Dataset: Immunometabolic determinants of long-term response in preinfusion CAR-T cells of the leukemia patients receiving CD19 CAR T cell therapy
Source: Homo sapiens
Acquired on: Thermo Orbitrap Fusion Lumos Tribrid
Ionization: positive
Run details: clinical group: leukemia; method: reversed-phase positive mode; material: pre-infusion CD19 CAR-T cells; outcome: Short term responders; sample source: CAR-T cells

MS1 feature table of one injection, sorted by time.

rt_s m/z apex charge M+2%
145 165.1638 1.6e5 - -
146 113.0345 1.0e6 - -
146 109.1011 7.4e5 - -
146 132.0655 6.8e5 - -
146 178.2859 2.9e5 - -
146 227.2191 4.2e5 - -
148 113.1072 9.6e5 - -
148 131.0523 3.9e5 - -
148 140.0705 2.7e5 - -
148 355.0496 1.5e5 - -
149 115.0865 7.1e5 - -
149 283.0480 4.1e5 - -
150 331.0022 2.2e5 - -
150 209.1536 1.7e5 - -
151 145.0680 5.8e5 - -
151 127.1117 4.3e5 - -
151 179.0704 1.8e5 - -
151 199.0965 1.8e5 - -
153 505.1057 1.7e5 - -
154 127.0390 1.1e6 1 -
154 126.0549 9.4e5 1 -
154 114.0549 9.3e5 - -
154 111.0552 6.5e5 - -
154 123.1168 4.7e5 - -
154 113.0233 4.4e5 - -
154 117.0546 3.5e5 - -
154 448.1180 1.9e5 - -
154 133.0647 1.9e5 - -
154 371.0737 6.0e5 - -
155 235.1694 3.7e5 - -
155 133.1011 2.2e5 - -
156 125.0363 1.1e6 - -
156 113.0345 1.1e6 - -
156 429.0888 7.3e5 - -
156 139.0501 6.9e5 - -
156 115.0501 6.1e5 - -
156 181.1224 3.0e5 - -
156 137.0960 3.0e5 - -
156 138.0661 2.5e5 - -
156 119.0855 2.2e5 - -
157 134.9868 2.5e5 - -
157 119.0491 1.5e5 - -
158 282.0511 6.1e5 - -
158 355.0959 1.9e5 - -
158 229.0192 1.9e5 - -
158 114.0549 9.6e5 1 -
158 301.0588 8.7e5 - -
158 123.1168 5.4e5 1 -
158 105.0480 3.9e5 - -
158 178.2853 3.8e5 - -
158 183.1381 2.8e5 - -
158 256.2635 1.7e5 - -
158 151.1482 1.5e5 - -
159 245.2296 1.0e6 1 -
159 115.0865 8.7e5 - -
159 202.0888 2.2e5 - -
159 239.1491 1.9e5 - -
159 154.1308 1.8e5 - -
159 415.0364 1.5e5 - -
159 185.0922 1.1e6 - -
159 127.0753 4.9e5 - -
159 593.1576 3.1e5 - -
159 149.0234 2.9e5 - -
159 595.1561 1.5e5 - -
160 141.1022 2.6e5 - -
160 144.0849 2.1e5 - -
161 124.0393 1.1e6 1 -
161 125.0363 1.1e6 - -
161 389.1117 8.2e5 - -
161 149.0449 8.0e5 - -
161 129.1022 7.5e5 - -
161 113.0709 6.9e5 - -
161 139.1117 6.7e5 - -
161 167.0554 6.2e5 - -
161 131.0523 4.2e5 - -
161 142.0499 3.8e5 - -
161 149.1326 2.7e5 - -
161 202.0624 2.0e5 - -
161 431.0687 1.4e5 - -
162 105.0484 1.2e6 - -
162 113.0232 4.5e5 - -
162 302.0588 2.1e5 - -
162 211.9916 1.8e5 - -
162 299.0302 1.0e6 - -
162 145.0410 8.0e5 - -
162 222.9839 7.5e5 - -
162 182.0813 7.1e5 - -
162 289.0750 7.1e5 - -
162 420.0740 5.9e5 - -
162 185.0340 5.3e5 - -
162 123.1168 5.1e5 - -
162 503.1075 5.0e5 - -
162 307.0382 4.9e5 - -
162 167.0229 4.6e5 - -
162 316.0329 4.5e5 - -
162 287.0794 4.2e5 - -
162 103.0359 4.1e5 - -
162 183.0384 4.0e5 - -
162 405.1094 4.0e5 - -
162 179.0166 3.9e5 - -
162 202.9967 3.6e5 - -
162 267.0801 3.4e5 - -
162 211.0331 3.3e5 - -
162 267.0589 2.7e5 - -
162 207.0114 2.5e5 - -
162 305.0902 2.5e5 - -
162 138.0660 2.3e5 - -
162 239.9866 2.2e5 - -
162 181.0261 2.2e5 - -
162 202.0326 1.9e5 - -
162 367.0457 1.9e5 - -
162 184.0277 1.9e5 - -
162 191.0340 1.8e5 - -
162 183.0845 1.7e5 - -
162 194.9889 1.7e5 - -
162 381.0348 1.6e5 - -
162 395.9990 1.6e5 - -
162 274.9551 1.5e5 - -
162 197.0272 1.4e5 - -
163 127.0390 1.2e6 - -
163 136.0756 3.2e5 - -
163 202.0007 2.5e5 - -
163 221.9762 1.9e5 - -
163 163.1117 1.6e5 - -
163 393.0838 1.6e5 - -
164 201.9906 2.9e5 - -
164 171.0651 1.8e5 - -
164 165.0546 2.7e5 - -
165 113.0596 6.2e5 - -
165 374.0809 5.8e5 - -
165 115.0753 5.7e5 - -
165 131.0522 3.7e5 - -
165 284.0304 2.6e5 - -
165 140.0705 2.2e5 - -
165 148.0394 2.1e5 - -
165 138.0657 2.1e5 - -
165 285.0273 2.0e5 - -
165 147.0441 1.5e5 - -
165 129.0658 9.0e5 - -
165 327.0083 7.0e5 - -
165 137.0594 4.9e5 - -
165 201.1234 4.7e5 - -
165 155.0703 4.2e5 - -
165 135.0804 4.1e5 - -
165 359.0643 3.7e5 - -
165 371.0657 1.9e5 - -
165 594.1580 1.8e5 - -
165 270.9753 1.7e5 - -
166 123.0441 3.6e5 - -
168 359.0286 5.1e5 - -
168 131.0522 4.0e5 - -
168 286.9890 2.8e5 - -
168 357.0481 2.6e5 - -
168 140.0705 2.4e5 - -
168 155.0452 2.2e5 - -
168 341.0180 1.6e5 - -
169 226.0599 1.6e5 - -
170 109.1011 6.3e5 - -
170 138.0659 2.2e5 - -
171 202.0621 1.5e5 - -
171 119.0604 1.5e5 - -
171 113.1073 1.0e6 - -
171 135.9453 5.2e5 - -
171 158.0028 3.5e5 - -
171 124.0586 2.6e5 - -
171 172.9771 1.8e5 - -
171 245.0769 1.6e5 - -
171 219.0413 1.4e5 - -
172 115.0865 7.8e5 - -
172 131.0523 3.8e5 - -
172 178.2828 3.6e5 - -
172 393.0834 1.6e5 - -
174 113.0345 1.1e6 - -
174 118.0862 1.0e6 - -
175 123.1168 5.0e5 - -
175 131.0523 3.7e5 - -
175 134.9868 3.0e5 - -
175 184.9694 2.7e5 - -
175 132.0035 1.5e5 - -
175 186.9564 1.4e5 - -
176 118.9426 6.6e5 - -
176 116.9662 4.8e5 - -
176 138.0661 2.4e5 - -
176 202.0885 2.0e5 - -
177 113.1073 1.2e6 - -
177 122.0964 6.4e5 - -
177 213.9226 1.5e5 - -
178 130.0498 9.1e5 - -
178 140.0705 2.3e5 - -
178 172.0967 1.5e5 - -
178 115.0865 6.8e5 - -
178 135.9453 3.8e5 - -
178 164.9481 1.6e5 - -
179 283.0305 1.2e6 - -
179 127.0390 1.1e6 - -
179 125.0363 1.0e6 - -
179 113.0345 9.2e5 - -
179 285.0097 8.9e5 - -
179 129.1022 6.4e5 - -
179 375.0776 3.9e5 - -
